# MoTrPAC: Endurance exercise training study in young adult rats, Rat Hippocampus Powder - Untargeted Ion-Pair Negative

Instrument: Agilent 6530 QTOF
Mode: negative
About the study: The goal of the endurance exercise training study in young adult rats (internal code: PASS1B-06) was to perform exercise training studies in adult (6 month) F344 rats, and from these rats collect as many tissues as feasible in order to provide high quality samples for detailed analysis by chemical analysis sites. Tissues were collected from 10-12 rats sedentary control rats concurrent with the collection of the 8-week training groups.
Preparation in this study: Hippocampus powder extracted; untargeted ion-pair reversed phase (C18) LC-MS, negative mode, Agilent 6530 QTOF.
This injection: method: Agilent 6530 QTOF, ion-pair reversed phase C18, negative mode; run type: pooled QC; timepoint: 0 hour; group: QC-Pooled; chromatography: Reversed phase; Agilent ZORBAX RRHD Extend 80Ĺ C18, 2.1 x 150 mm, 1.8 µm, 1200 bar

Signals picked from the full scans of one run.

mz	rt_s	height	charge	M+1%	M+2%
1102.020	886	1.2e3	1	57	-
534.287	886	1.0e3	-	-	-
1137.539	887	3.7e3	1	50	-
845.180	887	3.6e3	1	41	-
930.159	887	3.3e3	1	41	-
253.218	887	3.1e3	-	-	-
1100.111	887	2.6e3	-	-	-
1015.135	887	2.4e3	1	41	-
570.330	887	2.4e3	-	-	-
945.480	887	2.1e3	-	-	-
1159.524	887	1.9e3	1	77	-
1185.091	887	1.9e3	-	-	-
1052.436	887	1.3e3	-	-	-
618.301	887	1.1e3	-	-	-
809.598	888	4.6e3	-	-	-
494.297	888	3.5e3	1	44	-
667.624	888	2.5e3	1	50	-
725.228	888	2.4e3	-	-	-
967.461	888	2.0e3	1	51	-
469.028	888	1.4e3	-	-	-
1050.566	888	1.0e3	-	-	-
916.438	889	2.8e3	1	55	-
894.460	889	2.6e3	-	-	-
843.312	889	2.1e3	-	-	-
938.422	889	1.5e3	-	-	-
882.616	889	1.2e3	-	-	-
787.611	889	1.2e3	1	71	-
728.594	889	1.1e3	-	-	-
616.251	890	3.0e3	1	44	-
489.189	890	2.7e3	-	-	-
920.028	890	2.3e3	-	-	-
554.298	890	2.2e3	-	-	-
822.611	890	2.1e3	-	-	-
408.191	890	1.8e3	-	-	-
613.274	890	1.8e3	-	-	-
1005.007	890	1.8e3	1	66	-
496.142	890	1.7e3	-	-	-
691.256	890	1.6e3	-	-	-
701.232	890	1.4e3	-	-	-
732.621	890	1.2e3	-	-	-
557.383	891	4.0e3	-	-	-
603.353	891	2.8e3	-	-	-
508.276	891	1.8e3	-	-	-
592.253	891	1.5e3	-	-	-
553.332	891	1.4e3	-	-	-
664.291	891	1.1e3	-	-	-
809.540	893	4.3e3	1	45	-
834.987	893	4.2e3	-	-	-
730.566	893	3.7e3	-	-	-
575.330	893	3.6e3	-	-	-
919.960	893	3.3e3	-	-	-
651.329	893	3.0e3	1	55	-
297.131	893	3.0e3	-	-	-
396.116	893	2.4e3	-	-	-
843.249	893	2.1e3	-	-	-
491.286	893	1.8e3	-	-	-
545.244	893	1.1e3	-	-	-
1033.925	893	1.1e3	-	-	-
577.099	893	1.1e3	-	-	-
787.553	893	1.1e3	-	-	-
750.015	894	4.5e3	1	27	-
673.307	894	2.6e3	1	64	-
556.262	894	2.3e3	1	58	56
656.782	894	2.0e3	-	-	-
666.046	894	2.0e3	1	44	-
818.439	894	1.5e3	-	-	-
1039.956	894	1.2e3	-	-	-
660.295	894	1.1e3	-	-	-
231.926	894	1.1e3	-	-	-
471.969	894	1.0e3	-	-	-
578.286	895	4.6e3	1	39	-
494.261	895	4.5e3	-	-	-
957.358	895	3.2e3	1	66	-
1042.328	895	2.5e3	-	-	-
493.301	895	2.3e3	-	-	-
822.549	895	2.3e3	-	-	-
492.129	895	2.0e3	-	-	-
1127.299	895	1.9e3	1	58	-
994.278	895	1.7e3	1	59	-
489.154	895	1.7e3	-	-	-
581.075	895	1.6e3	-	-	-
467.276	895	1.5e3	-	-	-
506.311	895	1.3e3	-	-	-
836.390	895	1.1e3	-	-	-
892.449	896	4.0e3	1	69	-
688.234	896	3.8e3	1	38	-
1071.465	896	3.7e3	1	67	38
691.209	896	3.7e3	1	48	-
949.095	896	3.7e3	1	44	-
1034.066	896	3.3e3	1	28	-
1119.036	896	2.6e3	1	42	-
1156.436	896	2.5e3	-	-	-
621.258	896	1.8e3	-	-	-
667.575	896	1.8e3	1	64	-
773.204	896	1.8e3	1	70	-
408.160	896	1.6e3	-	-	-
984.923	896	1.5e3	-	-	-
977.419	896	1.5e3	-	-	-
770.231	896	1.4e3	-	-	-
1091.528	897	4.4e3	1	66	-
483.237	897	3.5e3	1	44	-
884.185	897	2.8e3	1	52	-
708.296	897	2.7e3	1	51	-
711.272	897	2.7e3	-	-	-
799.216	897	2.4e3	1	44	-
1176.502	897	2.2e3	1	60	-
303.211	897	2.1e3	-	-	-
552.233	897	1.7e3	-	-	-
1054.129	897	1.3e3	1	65	-
854.438	897	1.1e3	-	-	-
1034.530	897	1.0e3	-	-	-
1152.501	898	3.3e3	1	80	-
597.261	898	2.9e3	1	38	-
1047.465	898	2.7e3	1	59	-
446.255	898	2.7e3	-	-	-
826.406	898	2.4e3	1	53	-
554.260	898	2.0e3	-	-	-
667.209	898	2.0e3	-	-	-
1132.438	898	1.8e3	-	-	-
383.263	898	1.4e3	-	-	-
576.334	898	1.3e3	-	-	-
471.231	898	1.2e3	-	-	-
1038.395	898	1.1e3	-	-	-
584.303	898	1.0e3	-	-	-
868.453	899	3.8e3	-	-	-
1128.503	899	3.2e3	-	-	-
840.127	899	2.7e3	-	-	-
1052.258	899	2.3e3	1	69	31
1001.489	899	2.2e3	1	42	-
969.158	899	1.8e3	-	-	-
1172.564	899	1.6e3	1	77	-
1023.467	899	1.5e3	-	-	-
953.422	899	1.4e3	1	56	-
1180.006	899	1.3e3	-	-	-
933.357	899	1.2e3	-	-	-
548.277	899	1.2e3	-	-	-
826.160	899	1.1e3	-	-	-
471.226	899	1.0e3	-	-	-
570.248	900	4.6e3	-	-	-
1148.566	900	2.9e3	-	-	-
861.189	900	2.0e3	-	-	-
1010.067	900	1.8e3	-	-	-
769.268	900	1.6e3	-	-	-
762.361	900	1.2e3	-	-	-
1114.540	900	1.0e3	-	-	-
1031.132	900	1.0e3	-	-	-
570.287	903	3.8e3	-	-	-
882.534	903	2.8e3	-	-	-
493.338	903	2.3e3	-	-	-
666.301	903	1.6e3	-	-	-
471.265	903	1.3e3	-	-	-
644.349	903	1.2e3	-	-	-
967.514	903	1.2e3	-	-	-
836.255	903	1.2e3	-	-	-
583.323	903	1.1e3	-	-	-
509.156	904	3.8e3	-	-	-
337.207	904	3.7e3	-	-	-
594.132	904	2.7e3	1	24	-
679.111	904	2.7e3	-	-	-
679.308	904	2.1e3	-	-	-
568.312	904	1.8e3	-	-	-
667.625	904	1.7e3	-	-	-
1103.999	904	1.4e3	-	-	-
543.308	904	1.1e3	-	-	-
498.312	904	1.1e3	-	-	-
823.433	904	1.0e3	-	-	-
568.256	905	3.9e3	-	-	-
767.260	905	3.5e3	-	-	-
421.206	905	2.4e3	-	-	-
764.087	905	2.2e3	-	-	-
653.232	905	2.2e3	-	-	-
975.498	905	1.9e3	1	58	-
852.238	905	1.7e3	-	-	-
671.354	905	1.7e3	1	52	-
565.277	905	1.7e3	-	-	-
934.043	905	1.6e3	-	-	-
738.209	905	1.4e3	-	-	-
937.215	905	1.4e3	-	-	-
1019.020	905	1.4e3	-	-	-
823.182	905	1.2e3	-	-	-
868.562	905	1.2e3	1	50	-
1188.977	905	1.1e3	-	-	-
753.394	905	1.1e3	-	-	-
1107.168	905	1.1e3	-	-	-
63.993	905	1.0e3	-	-	-
470.262	906	4.0e3	-	-	-
342.265	906	3.0e3	-	-	-
647.321	906	2.7e3	-	-	-
849.065	906	2.5e3	-	-	-
307.195	906	1.8e3	-	-	-
491.322	906	1.6e3	-	-	-
608.351	906	1.3e3	-	-	-
580.118	906	1.1e3	-	-	-
797.420	906	1.1e3	1	69	-
762.414	906	1.1e3	-	-	-
826.786	907	3.6e3	-	-	-
130.945	907	2.7e3	-	-	-
554.301	907	1.7e3	-	-	-
711.382	907	1.6e3	1	70	-
132.924	907	1.3e3	-	-	-
727.642	907	1.2e3	-	-	-
452.278	908	3.9e3	-	-	-
544.294	908	3.1e3	-	-	-
643.303	908	2.5e3	-	-	-
631.335	908	2.4e3	-	-	-
727.377	908	1.8e3	1	61	-
668.628	908	1.3e3	-	-	-
390.000	908	1.1e3	-	-	-
920.510	908	1.0e3	-	-	-
884.176	908	1.0e3	-	-	-
388.252	909	3.6e3	-	-	-
573.424	909	2.9e3	1	40	-
834.530	909	2.7e3	1	35	-
571.855	909	2.6e3	-	-	-
629.243	909	2.4e3	1	46	-
694.390	909	1.4e3	-	-	-
1004.485	909	1.3e3	-	-	-
1137.628	909	1.3e3	1	82	-
421.202	909	1.3e3	-	-	-
1017.615	909	1.1e3	-	-	-
510.157	909	1.1e3	-	-	-
1053.657	909	1.1e3	-	-	-
474.978	909	1.0e3	-	-	-
764.223	910	4.2e3	1	40	-
381.232	910	2.6e3	-	-	-
934.177	910	2.4e3	1	41	-
1004.620	910	2.3e3	1	68	-
714.222	910	2.0e3	1	30	-
486.878	910	1.9e3	-	-	-
657.280	910	1.8e3	-	-	-
741.399	910	1.7e3	-	-	-
708.408	910	1.5e3	-	-	-
475.329	910	1.5e3	-	-	-
1068.189	910	1.3e3	-	-	-
676.276	910	1.3e3	1	46	-
673.298	910	1.3e3	-	-	-
799.200	910	1.2e3	-	-	-
680.341	910	1.0e3	-	-	-
919.508	910	1.0e3	-	-	-
849.203	911	3.2e3	-	-	-
1081.718	911	2.5e3	-	-	-
1019.155	911	2.0e3	-	-	-
396.147	911	1.6e3	-	-	-
1189.111	911	1.6e3	-	-	-
1104.134	911	1.4e3	-	-	-
828.386	911	1.2e3	-	-	-
545.281	911	1.2e3	-	-	-
368.280	911	1.1e3	-	-	-
740.435	911	1.1e3	-	-	-
571.334	911	1.0e3	-	-	-
741.809	912	3.9e3	-	-	-
729.395	912	1.7e3	1	70	-
431.277	912	1.7e3	-	-	-
646.369	912	1.6e3	-	-	-
779.410	912	1.5e3	-	-	-
316.921	912	1.3e3	-	-	-
554.007	912	1.2e3	-	-	-
425.258	913	2.6e3	-	-	-
1166.694	913	2.4e3	-	-	-
743.410	913	2.1e3	-	-	-
432.217	913	2.1e3	-	-	-
886.210	913	1.8e3	-	-	-
611.272	913	1.3e3	-	-	-
734.423	913	1.3e3	-	-	-
659.352	913	1.2e3	-	-	-
776.435	913	1.1e3	-	-	-
953.041	913	1.1e3	-	-	-
709.366	913	1.1e3	-	-	-
618.303	913	1.0e3	-	-	-
527.337	914	4.0e3	-	-	-
924.372	914	3.9e3	1	44	-
656.832	914	3.6e3	-	-	-
716.257	914	3.2e3	-	-	-
996.742	914	3.1e3	-	-	-
911.765	914	2.9e3	-	-	-
801.234	914	2.7e3	1	38	-
458.349	914	2.4e3	-	-	-
547.305	914	2.0e3	-	-	-
549.324	914	1.6e3	-	-	-
760.430	914	1.3e3	-	-	-
1178.179	914	1.3e3	-	-	-
1141.146	914	1.3e3	-	-	-
719.275	914	1.2e3	-	-	-
818.205	914	1.2e3	-	-	-
502.294	914	1.1e3	-	-	-
673.370	915	4.2e3	1	49	-
753.292	915	3.9e3	1	27	-
838.268	915	3.4e3	1	34	-
670.393	915	2.8e3	1	41	-
665.341	915	2.8e3	1	32	-
923.245	915	2.8e3	1	44	-
568.328	915	2.6e3	1	57	84
1008.226	915	2.5e3	-	-	-
971.189	915	1.9e3	-	-	-
607.335	915	1.9e3	-	-	-
560.305	915	1.9e3	-	-	-
401.899	915	1.9e3	-	-	-
469.285	915	1.8e3	-	-	-
1093.203	915	1.8e3	-	-	-
1056.166	915	1.6e3	-	-	-
720.401	915	1.6e3	-	-	-
513.311	915	1.5e3	-	-	-
772.365	915	1.5e3	-	-	-
628.361	915	1.4e3	-	-	-
737.400	915	1.2e3	-	-	-
632.343	915	1.1e3	-	-	-
684.410	916	3.7e3	1	42	-
622.234	916	2.3e3	-	-	-
543.327	916	1.9e3	-	-	-
723.383	916	1.7e3	-	-	-
604.360	916	1.6e3	-	-	-
877.166	916	1.2e3	-	-	-
792.189	916	1.1e3	-	-	-
752.404	916	1.1e3	-	-	-
566.502	916	1.1e3	-	-	-
1004.337	917	3.0e3	1	59	-
1019.650	917	2.5e3	1	51	-
1041.634	917	1.9e3	1	38	-
1153.167	917	1.8e3	1	34	-
707.212	917	1.4e3	-	-	-
652.381	917	1.4e3	-	-	-
616.287	917	1.4e3	-	-	-
1023.490	917	1.3e3	-	-	-
1126.611	917	1.2e3	-	-	-
956.655	917	1.1e3	-	-	-
541.339	917	1.1e3	-	-	-
619.259	917	1.0e3	-	-	-
1032.589	918	2.2e3	1	51	-
806.498	918	1.9e3	1	82	-
725.306	918	1.6e3	-	-	-
1117.566	918	1.2e3	-	-	-
362.194	918	1.1e3	-	-	-
1134.655	919	4.6e3	1	62	31
718.354	919	4.4e3	1	49	-
312.177	919	3.1e3	-	-	-
950.387	919	3.0e3	1	38	-
806.305	919	2.5e3	1	48	-
277.218	919	2.3e3	-	-	-
772.551	919	2.1e3	1	57	-
803.330	919	1.8e3	1	39	-
820.517	919	1.7e3	1	40	-
1023.642	919	1.6e3	1	46	-
351.221	919	1.6e3	-	-	-
804.530	919	1.5e3	-	-	-
888.306	919	1.4e3	-	-	-
394.182	919	1.1e3	-	-	-
608.354	919	1.1e3	-	-	-
389.309	920	3.8e3	-	-	-
540.333	920	3.6e3	1	26	-
528.474	920	2.4e3	-	-	-
309.205	920	2.3e3	-	-	-
1131.678	920	2.1e3	1	89	-
141.017	920	1.7e3	-	-	-
891.283	920	1.5e3	-	-	-
894.257	920	1.4e3	-	-	-
800.356	920	1.0e3	-	-	-
1152.163	921	4.6e3	-	-	-
724.302	921	4.2e3	-	-	-
1045.665	921	3.4e3	1	74	32
809.279	921	2.9e3	1	28	-
569.343	921	2.2e3	-	-	-
1067.649	921	2.0e3	1	57	-
600.325	921	1.7e3	-	-	-
487.340	921	1.4e3	-	-	-
321.210	921	1.4e3	-	-	-
205.083	921	1.3e3	-	-	-
982.670	921	1.3e3	-	-	-
484.364	922	3.0e3	1	30	-
1068.188	922	2.2e3	-	-	-
1152.626	922	1.8e3	-	-	-
624.322	922	1.6e3	-	-	-
742.271	922	1.4e3	-	-	-
827.248	922	1.3e3	-	-	-
792.482	922	1.1e3	-	-	-
572.317	923	4.4e3	1	37	-
143.992	923	3.1e3	-	-	-
1030.352	923	2.7e3	1	62	28
1075.694	924	3.8e3	1	52	26
1058.604	924	2.7e3	1	57	-
818.204	924	1.7e3	-	-	-
645.280	924	1.6e3	-	-	-
1143.583	924	1.5e3	-	-	-
699.381	924	1.5e3	1	61	-
988.160	924	1.3e3	-	-	-
1160.674	924	1.3e3	-	-	-
381.247	924	1.1e3	-	-	-
648.250	925	3.1e3	-	-	-
733.227	925	3.0e3	-	-	-
698.266	925	1.5e3	-	-	-
835.294	925	1.4e3	1	32	-
903.183	925	1.4e3	-	-	-
605.477	925	1.1e3	-	-	-
679.400	925	1.1e3	-	-	-
631.493	926	3.8e3	1	50	-
613.288	926	3.7e3	1	50	-
747.342	926	3.0e3	1	46	-
750.318	926	2.6e3	1	31	-
1101.711	926	2.5e3	1	68	-
506.323	926	2.4e3	-	-	-
1084.619	926	2.3e3	1	68	-
